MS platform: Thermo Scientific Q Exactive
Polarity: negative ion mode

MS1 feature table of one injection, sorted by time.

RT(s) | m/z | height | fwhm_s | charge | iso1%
175 | 83.036 | 1.4e4 | 12 | - | -
176 | 207.945 | 4.6e4 | 45 | - | -
176 | 133.014 | 3.0e4 | 25 | - | -
176 | 310.935 | 2.8e4 | 15 | - | -
176 | 289.949 | 2.2e4 | 27 | - | -
176 | 129.031 | 1.6e4 | 37 | - | -
176 | 91.059 | 1.5e4 | 14 | - | -
176 | 257.016 | 1.3e4 | 15 | - | -
176 | 157.976 | 1.2e4 | 6 | - | -
177 | 313.931 | 5.0e4 | 19 | - | -
177 | 123.989 | 4.4e4 | 27 | - | -
177 | 276.943 | 3.0e4 | 18 | - | -
177 | 204.913 | 3.0e4 | 35 | - | -
177 | 256.996 | 1.9e4 | 11 | - | -
177 | 286.917 | 1.7e4 | 18 | - | -
177 | 102.028 | 1.5e4 | 11 | - | -
177 | 112.004 | 1.3e4 | 11 | - | -
177 | 114.058 | 1.3e4 | 11 | - | -
177 | 89.051 | 5.4e4 | 5 | - | -
177 | 227.005 | 3.9e4 | 40 | - | -
177 | 328.985 | 3.0e4 | 21 | - | -
177 | 294.904 | 2.8e4 | 24 | - | -
177 | 220.945 | 2.6e4 | 29 | - | -
177 | 334.897 | 2.2e4 | 14 | - | -
177 | 106.024 | 1.5e4 | 13 | - | -
177 | 168.981 | 1.3e4 | 9 | - | -
178 | 155.947 | 5.0e4 | 31 | - | -
178 | 345.016 | 1.8e4 | 13 | - | -
178 | 112.015 | 1.6e4 | 4 | - | -
178 | 146.998 | 1.4e4 | 17 | - | -
178 | 313.910 | 1.4e4 | 9 | - | -
178 | 122.061 | 1.3e4 | 16 | - | -
178 | 278.998 | 1.2e4 | 6 | - | -
178 | 320.048 | 2.6e4 | 28 | - | -
178 | 158.989 | 1.9e4 | 16 | - | -
178 | 422.928 | 1.5e4 | 23 | - | -
178 | 262.955 | 1.5e4 | 18 | - | -
178 | 147.947 | 1.4e4 | 13 | - | -
178 | 129.039 | 1.2e4 | 4 | - | -
179 | 194.940 | 3.1e4 | 41 | - | -
